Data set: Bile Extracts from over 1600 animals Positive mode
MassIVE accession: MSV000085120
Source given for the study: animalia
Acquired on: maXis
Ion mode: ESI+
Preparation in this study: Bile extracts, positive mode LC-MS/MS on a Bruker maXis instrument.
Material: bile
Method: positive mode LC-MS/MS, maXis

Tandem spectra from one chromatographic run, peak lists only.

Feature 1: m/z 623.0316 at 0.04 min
strong (>30%): 623.0309 558.0167 540.0060 477.9895
medium (5-30%): 475.9920 455.9877 415.9726 413.9776 393.9708 331.9515

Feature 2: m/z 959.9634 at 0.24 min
strong (>30%): 280.0910 221.0137 104.1080
medium (5-30%): 566.9111 348.0821 296.0587 281.0957 258.8922 242.9216 226.9463

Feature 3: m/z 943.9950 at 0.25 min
strong (>30%): 296.0618 280.0908 104.1052
medium (5-30%): 348.0828 281.0917 242.9210 236.9929 226.9511 221.0184 207.2047

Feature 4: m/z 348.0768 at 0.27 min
strong (>30%): 221.0174
medium (5-30%): 280.0894 222.0206 220.0715 198.9729 104.1057
weak (<5%): 281.0892 160.9962

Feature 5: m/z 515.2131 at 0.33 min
strong (>30%): 280.0898 258.1080 221.0179 104.1059
medium (5-30%): 259.1100 198.0937 184.0720 125.0005
weak (<5%): 296.0668 236.9810

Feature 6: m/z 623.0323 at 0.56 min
strong (>30%): 623.0323 558.0164 540.0067 477.9915
medium (5-30%): 541.0101 475.9933 455.9870 415.9721 413.9769 393.9679

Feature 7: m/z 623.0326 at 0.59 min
strong (>30%): 623.0302 558.0153 540.0063 477.9908
medium (5-30%): 475.9918 455.9843 415.9714 413.9761 393.9713 331.9529

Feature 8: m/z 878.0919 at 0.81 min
strong (>30%): 622.0214 257.0670 198.0218
medium (5-30%): 622.9951 621.9337 279.0525 259.0725 258.0722
weak (<5%): 623.0404 240.0483

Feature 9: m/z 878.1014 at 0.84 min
strong (>30%): 622.0234 257.0676 198.0225
medium (5-30%): 623.0375 623.0057 259.0650 258.0738 199.0269
weak (<5%): 621.9156 200.0111

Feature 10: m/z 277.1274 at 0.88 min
strong (>30%): 277.1258 262.1026 261.0961
medium (5-30%): 263.0993 247.0797 244.0959 233.1012 219.0885 216.1027 123.0658

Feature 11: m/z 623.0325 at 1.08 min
strong (>30%): 623.0322 558.0175 540.0059 477.9886
medium (5-30%): 475.9930 455.9868 415.9711 413.9755 393.9706 331.9538

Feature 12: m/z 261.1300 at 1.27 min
strong (>30%): 261.1283
medium (5-30%): 258.0294 248.0374 230.0280 143.1191 103.0153
weak (<5%): 212.0057 126.0935 109.0655

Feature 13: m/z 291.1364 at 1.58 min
strong (>30%): 291.1375 273.1225 245.1313 227.1186
medium (5-30%): 275.1123 274.1073 261.0988 245.1035 199.1168 123.0675

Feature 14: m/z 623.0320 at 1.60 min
strong (>30%): 623.0320 558.0162 540.0054 477.9897
medium (5-30%): 541.0080 475.9921 455.9876 415.9724 413.9763 393.9682

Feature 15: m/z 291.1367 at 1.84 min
strong (>30%): 273.1234 245.1260 227.1199
medium (5-30%): 291.1359 275.1150 274.1261 261.0965 214.1094 199.1201 186.1122

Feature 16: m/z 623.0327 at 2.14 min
strong (>30%): 623.0308 558.0175 540.0076 477.9884
medium (5-30%): 475.9916 455.9848 415.9739 413.9766 393.9690 331.9555

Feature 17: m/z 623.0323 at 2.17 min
strong (>30%): 623.0319 558.0181 540.0077 477.9890
medium (5-30%): 541.0072 475.9919 455.9871 413.9769 393.9714 331.9551

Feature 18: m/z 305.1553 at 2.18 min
strong (>30%): 305.1524
medium (5-30%): 287.1377 274.1346 273.1201
weak (<5%): 290.9475 259.1342 245.1237 245.0746 227.1206 199.1238

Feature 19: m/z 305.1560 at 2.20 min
strong (>30%): 305.1537
medium (5-30%): 273.1237
weak (<5%): 274.1262 273.0893 245.1272 227.1223 219.1099 186.1106 166.9884 164.0764

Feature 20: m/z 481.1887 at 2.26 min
strong (>30%): 305.1542
medium (5-30%): 307.1398 306.1559
weak (<5%): 481.1823 308.1336

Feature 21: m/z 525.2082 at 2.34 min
strong (>30%): 349.1752
medium (5-30%): 523.2072 350.1979 350.1683 347.1708 303.1486 136.0714
weak (<5%): 350.1019 304.1398 192.0770

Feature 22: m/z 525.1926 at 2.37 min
strong (>30%): 349.1778
medium (5-30%): 523.2044 350.1888 350.1491 347.1758 303.1459 303.0993
weak (<5%): 304.1348 195.0907 136.0740

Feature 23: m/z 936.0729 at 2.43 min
strong (>30%): 315.0495
medium (5-30%): 756.6108 644.0284 643.9750 349.0678 337.0319 325.1589 316.0508 251.0701 188.9799

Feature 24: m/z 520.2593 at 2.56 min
strong (>30%): 327.1945 177.1116 141.0166 133.0863
medium (5-30%): 349.1833 328.1990 283.1674 221.1427 201.1291 133.0615

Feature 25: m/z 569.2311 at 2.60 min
strong (>30%): 393.2075 291.1436
medium (5-30%): 569.2332 394.2141 292.1479
weak (<5%): 279.0880 275.1115 261.0921 245.0993

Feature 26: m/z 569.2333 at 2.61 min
strong (>30%): 393.2080 291.1432
medium (5-30%): 569.2397 394.2145 292.1461
weak (<5%): 279.0850 275.1177 261.0965 245.1082 123.0657

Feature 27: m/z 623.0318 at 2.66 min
strong (>30%): 623.0321 558.0187 540.0069 477.9896
medium (5-30%): 541.0107 475.9927 455.9883 415.9736 413.9755 393.9707

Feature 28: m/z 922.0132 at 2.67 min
strong (>30%): 922.0140
medium (5-30%): 301.0730
weak (<5%): 789.9941 678.9553 677.9644 623.0727 565.9644 526.1227 302.0691 279.0929

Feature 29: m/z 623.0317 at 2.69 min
strong (>30%): 623.0319 558.0161 540.0058 477.9873
medium (5-30%): 541.0058 475.9920 455.9872 415.9734 413.9760 393.9670

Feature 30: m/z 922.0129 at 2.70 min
strong (>30%): 922.0150
medium (5-30%): 301.0709
weak (<5%): 790.9940 789.9819 677.9899 302.0725 302.0337 300.9903 279.0937 226.0271

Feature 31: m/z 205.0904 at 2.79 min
strong (>30%): 205.0898 189.0418 183.0760 181.0360 163.0275 161.0642 139.0508
medium (5-30%): 145.0161 137.0144 119.0012

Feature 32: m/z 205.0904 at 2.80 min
strong (>30%): 205.0906 189.0453 183.0783 181.0363 163.0266 161.0662 145.0167
medium (5-30%): 139.0518 137.0144 100.9874

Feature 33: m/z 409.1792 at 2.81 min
strong (>30%): 407.1874 349.1828
medium (5-30%): 409.1838 351.1744 350.1919 259.0841 207.0573 181.0860
weak (<5%): 277.0910 233.0729

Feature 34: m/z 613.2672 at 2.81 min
strong (>30%): 437.2345
medium (5-30%): 613.2707 438.2389
weak (<5%): 439.2438

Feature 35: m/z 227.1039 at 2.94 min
strong (>30%): 227.1015 207.0523 205.0911 189.0415 183.0759 181.0385 163.0249 161.0648
medium (5-30%): 225.0661 139.0474

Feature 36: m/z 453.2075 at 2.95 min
strong (>30%): 451.2137 393.2090
medium (5-30%): 394.2141
weak (<5%): 133.0597

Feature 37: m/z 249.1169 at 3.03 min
strong (>30%): 249.1159 233.0689 227.1045 207.0530 205.0919 183.0772 181.0371
medium (5-30%): 189.0423 163.0265 161.0652

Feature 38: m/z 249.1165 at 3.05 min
strong (>30%): 249.1169 233.0675 227.1057 207.0531 181.0361 163.0270
medium (5-30%): 225.0682 205.0935 189.0426 183.0766

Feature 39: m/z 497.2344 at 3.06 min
strong (>30%): 495.2405
medium (5-30%): 438.2414 437.2343
weak (<5%): 197.0806

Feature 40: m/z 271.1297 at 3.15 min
strong (>30%): 271.1298 251.0773 233.0693 207.0538
medium (5-30%): 249.1203 225.0625 193.0642 181.0393 174.0737 161.0633

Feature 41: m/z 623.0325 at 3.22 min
strong (>30%): 623.0319 558.0174 540.0057 477.9899
medium (5-30%): 541.0067 475.9942 455.9874 415.9708 413.9739 393.9724

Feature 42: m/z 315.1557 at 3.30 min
strong (>30%): 315.1578 277.0953 251.0798 207.0511
medium (5-30%): 293.1424 233.0690 227.1004 205.0903 181.0380 133.0827

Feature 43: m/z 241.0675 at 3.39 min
strong (>30%): 216.0763 198.0642 172.0865
medium (5-30%): 217.0772 208.0609 200.0823 180.0642 170.0739 162.0537 145.0751

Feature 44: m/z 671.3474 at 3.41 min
strong (>30%): 671.3460
medium (5-30%): 613.3358 243.0829
weak (<5%): 497.2422 435.1521 413.2280 277.1360 263.1292 235.0890 103.0426

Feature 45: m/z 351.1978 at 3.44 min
strong (>30%): 332.1801 272.1660 256.0957 255.1091 177.1158 136.0404 133.0845
medium (5-30%): 239.1475 152.0728 131.0700

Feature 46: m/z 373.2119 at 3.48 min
strong (>30%): 237.1407 177.1120 158.0231 133.0844
medium (5-30%): 371.2346 283.0902 239.1534 221.1336 178.1130 157.0189

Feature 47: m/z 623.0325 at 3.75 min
strong (>30%): 623.0316 558.0162 540.0070 477.9899
medium (5-30%): 541.0104 475.9928 455.9868 415.9695 413.9762 393.9702

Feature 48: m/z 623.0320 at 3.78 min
strong (>30%): 623.0315 558.0156 540.0053 477.9891
medium (5-30%): 541.0082 475.9937 455.9897 415.9732 413.9785 393.9705

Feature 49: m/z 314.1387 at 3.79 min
strong (>30%): 256.0958 255.1130 241.0956 227.1161 226.0715 213.0993
medium (5-30%): 240.0853 229.0972 227.0834 212.0915

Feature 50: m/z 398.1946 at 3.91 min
strong (>30%): 263.1612 158.0251
medium (5-30%): 298.9750 264.1662 262.1554 261.1490 159.1137 159.0269 157.0169 133.9736

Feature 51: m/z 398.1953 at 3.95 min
strong (>30%): 158.0240
medium (5-30%): 263.1578 262.1496 261.1506 158.0860 157.0149 151.9759 149.0181 117.0659 107.0888

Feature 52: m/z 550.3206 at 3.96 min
strong (>30%): 374.2881 297.2057
medium (5-30%): 550.3221 375.2882 298.2147 296.2561 278.2501 177.1614 148.0054 141.0148

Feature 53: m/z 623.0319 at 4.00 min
strong (>30%): 623.0312 558.0169 540.0051 477.9878
medium (5-30%): 475.9934 455.9879 415.9712 413.9765 393.9708 331.9539

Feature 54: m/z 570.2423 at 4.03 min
strong (>30%): 570.2407 183.0425
medium (5-30%): 552.2219 536.2379 430.2919 412.2762 398.2890 355.2578 337.2518 126.0210

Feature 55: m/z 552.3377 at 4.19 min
strong (>30%): 358.2923 340.2824 322.2735 280.2625 262.2530
medium (5-30%): 341.2906 298.2745 281.2628 263.2388 141.0186

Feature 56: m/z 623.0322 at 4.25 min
strong (>30%): 623.0311 558.0164 540.0056 477.9903
medium (5-30%): 475.9925 455.9873 415.9713 413.9758 393.9686 331.9528

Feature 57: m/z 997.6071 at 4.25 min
strong (>30%): 480.2767 463.2710 462.2655 428.2779
medium (5-30%): 498.2861 481.2818 464.2764 446.2902 429.2860 337.2517

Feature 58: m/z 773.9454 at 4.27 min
strong (>30%): 480.2762 462.2670
medium (5-30%): 516.2975 499.2892 498.2870 482.2796 481.2805 464.2668 463.2684 337.2489

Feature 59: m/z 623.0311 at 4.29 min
strong (>30%): 623.0320 558.0154 540.0054 477.9893
medium (5-30%): 541.0099 475.9930 455.9870 415.9696 413.9772 393.9702

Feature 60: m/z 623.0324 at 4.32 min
strong (>30%): 623.0315 558.0164 540.0054 477.9886
medium (5-30%): 541.0079 475.9947 455.9863 415.9707 413.9767 393.9703

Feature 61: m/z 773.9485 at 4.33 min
strong (>30%): 520.2719 481.2775 480.2765
medium (5-30%): 538.2845 521.2693 498.2848 464.2807 462.2701 337.2576 126.0238

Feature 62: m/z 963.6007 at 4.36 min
strong (>30%): 464.2804
medium (5-30%): 482.2925 466.2808 465.2849
weak (<5%): 483.2919 464.1595 462.2621 339.2697 208.0642 126.0212

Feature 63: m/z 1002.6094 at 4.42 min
strong (>30%): 465.2845 464.2812
medium (5-30%): 483.2944 482.2915 466.2825
weak (<5%): 500.3018 339.2660

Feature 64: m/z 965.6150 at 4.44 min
strong (>30%): 464.2819
medium (5-30%): 482.2940 466.2970 465.2853 446.2928 430.2955 412.2843
weak (<5%): 464.1773 428.2749 337.2539

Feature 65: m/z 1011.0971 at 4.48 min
strong (>30%): 522.2845 482.2928 465.2847 464.2810
medium (5-30%): 999.6062 524.2884 523.2897 500.2995 483.2912 466.2821

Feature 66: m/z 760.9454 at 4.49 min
strong (>30%): 522.2845 465.2833 464.2818
medium (5-30%): 523.2884 505.2725 504.2769 487.2713 486.2621 482.2902 466.2857

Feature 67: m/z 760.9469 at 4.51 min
strong (>30%): 522.2853 465.2841 464.2820
medium (5-30%): 524.2878 523.2882 504.2753 487.2692 486.2643 482.2920 466.2839

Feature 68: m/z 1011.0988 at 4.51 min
strong (>30%): 522.2842 482.2931 464.2811
medium (5-30%): 999.6086 524.2856 523.2881 500.3025 483.2968 466.2841 465.2811

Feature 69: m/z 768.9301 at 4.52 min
strong (>30%): 464.2815
medium (5-30%): 522.2861 502.2274 482.2960 466.2787 465.2839
weak (<5%): 523.2912 504.2763 486.2607 339.2628

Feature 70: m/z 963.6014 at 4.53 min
strong (>30%): 464.2865 428.2777 410.2673 271.2044 253.1936
medium (5-30%): 465.2926 446.2892 429.2818 411.2724 272.2083

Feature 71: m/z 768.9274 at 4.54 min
strong (>30%): 465.2838 464.2815
medium (5-30%): 522.2879 504.2723 502.2266 482.2886 466.2771
weak (<5%): 503.2277 486.2698 339.2708

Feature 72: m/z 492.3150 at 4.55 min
strong (>30%): 299.2769 298.2734
medium (5-30%): 489.3153 464.2767 314.3412 282.2404 281.2565 281.2322 280.2613 241.1288

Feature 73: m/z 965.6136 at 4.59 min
strong (>30%): 430.2932 412.2827
medium (5-30%): 466.3121 465.2877 464.2807 449.3073 448.3034 431.2959 413.2860 337.2513

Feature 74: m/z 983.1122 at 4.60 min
strong (>30%): 482.2912 466.3127 464.2807 430.2946
medium (5-30%): 483.2984 467.3138 465.2826 448.3035 431.2937 412.2791

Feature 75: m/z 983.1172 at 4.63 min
strong (>30%): 482.2917 465.2862 464.2799
medium (5-30%): 501.3007 500.3008 483.2992 466.3034 448.3073 431.2949 430.2914

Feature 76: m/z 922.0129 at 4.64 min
strong (>30%): 922.0144
medium (5-30%): 464.2766
weak (<5%): 789.9927 677.9546 482.2885 466.2757 465.2935 464.2087 339.2613 208.0645

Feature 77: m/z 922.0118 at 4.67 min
strong (>30%): 922.0167
medium (5-30%): 464.2804
weak (<5%): 789.9941 677.9935 677.9636 486.2580 482.2864 466.2903 465.2786 302.1413

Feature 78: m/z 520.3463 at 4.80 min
strong (>30%): 486.2608 326.3027 308.2900 266.2822 148.0030
medium (5-30%): 464.2766 309.2938 267.2876 201.1651 141.0165

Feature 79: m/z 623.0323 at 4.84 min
strong (>30%): 623.0333 558.0170 540.0059 477.9878
medium (5-30%): 475.9937 455.9868 444.3661 415.9749 413.9762 393.9683

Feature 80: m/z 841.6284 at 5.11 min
strong (>30%): 414.2980
medium (5-30%): 433.3108 432.3097 416.3056 415.2995 412.2819 356.2925 339.2638
weak (<5%): 321.2576 158.0812

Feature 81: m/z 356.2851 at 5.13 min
strong (>30%): 356.2800 297.2057 144.0970
medium (5-30%): 215.1791 201.1594 195.1811 177.1649 159.1153 133.0992 111.1139

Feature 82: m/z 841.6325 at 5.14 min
strong (>30%): 414.2992
medium (5-30%): 432.3063 415.3032 391.2280 389.2295 339.2684 201.1608
weak (<5%): 472.3068 321.2549 161.1280

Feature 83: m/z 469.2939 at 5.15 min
strong (>30%): 415.3026 414.2995 339.2659
medium (5-30%): 454.2897 340.2702 321.2519 201.1655 175.1477 161.1310 158.0840

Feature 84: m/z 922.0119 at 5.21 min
strong (>30%): 922.0129 473.3058 472.3020
medium (5-30%): 474.3148 472.2059 432.3076 415.3025 414.2955
weak (<5%): 464.2826 433.3127

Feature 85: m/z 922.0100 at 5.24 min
strong (>30%): 922.0118 472.3026
medium (5-30%): 473.3070 415.2888 414.2952
weak (<5%): 789.9985 561.2803 441.3318 432.3238 351.3012

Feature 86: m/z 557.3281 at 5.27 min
strong (>30%): 555.3604 381.2965
medium (5-30%): 504.3227 382.3035 382.2520 302.1397 215.1838 213.1699 184.0661 142.9399

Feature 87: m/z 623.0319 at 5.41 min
strong (>30%): 623.0319 558.0156 540.0047 477.9880
medium (5-30%): 475.9917 455.9869 415.9716 413.9752 393.9679 331.9531

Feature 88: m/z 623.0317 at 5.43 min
strong (>30%): 623.0314 558.0168 540.0062 477.9896
medium (5-30%): 541.0090 475.9932 455.9841 415.9728 413.9763 393.9703

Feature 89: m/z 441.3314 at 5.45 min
strong (>30%): 441.3324
medium (5-30%): 382.2144 269.0815 217.1956 141.0164 133.1014 129.0679 119.0839 119.0699 95.0860

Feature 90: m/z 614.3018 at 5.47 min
strong (>30%): 589.2499 574.2792 573.2717 571.2383 553.2219 473.2672 455.2694 383.3232 365.3151
medium (5-30%): 384.3329

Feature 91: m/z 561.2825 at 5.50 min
strong (>30%): 383.3104 142.9380
medium (5-30%): 561.2851 528.3136 526.2999 441.3298 184.0724 160.9514 148.0008 144.9324

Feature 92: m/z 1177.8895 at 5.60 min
strong (>30%): 357.2769
medium (5-30%): 375.2878 358.2808
weak (<5%): 376.2917 359.2839 339.2659

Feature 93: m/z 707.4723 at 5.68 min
strong (>30%): 707.4741 307.1381
medium (5-30%): 308.1422 291.1438 290.1359
weak (<5%): 303.1455 292.1507

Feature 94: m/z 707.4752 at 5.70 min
strong (>30%): 307.1377
medium (5-30%): 707.4727 308.1390 291.1426 290.1360
weak (<5%): 529.3665 303.1398 292.1492 184.0706

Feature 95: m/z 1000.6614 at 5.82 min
strong (>30%): 566.3207 507.2473 104.1063
medium (5-30%): 568.3373 567.3257 508.2505 184.0732
weak (<5%): 569.3466 509.2583 146.9814

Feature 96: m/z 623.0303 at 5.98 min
strong (>30%): 623.0318 558.0182 540.0062 477.9880
medium (5-30%): 541.0101 475.9939 455.9875 415.9658 413.9781 393.9681

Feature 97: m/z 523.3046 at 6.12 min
strong (>30%): 443.3466 425.3348 407.3177 184.0716
medium (5-30%): 444.3493 426.3430 408.3279 339.2845 147.9910 104.1051

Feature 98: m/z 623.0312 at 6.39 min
strong (>30%): 623.0314 558.0148 540.0027 477.9891
medium (5-30%): 475.9932 455.9796 415.9683 413.9718 393.9735 331.9499

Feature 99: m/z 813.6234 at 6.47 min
strong (>30%): 371.2908 184.0710
medium (5-30%): 397.2269 372.2987 339.2676 289.2162 275.1987 215.1778 201.1647 195.1385

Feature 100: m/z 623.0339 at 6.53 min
strong (>30%): 623.0325 558.0146 540.0078 477.9923 165.0914
medium (5-30%): 475.9956 455.9874 415.9740 413.9746 393.9698
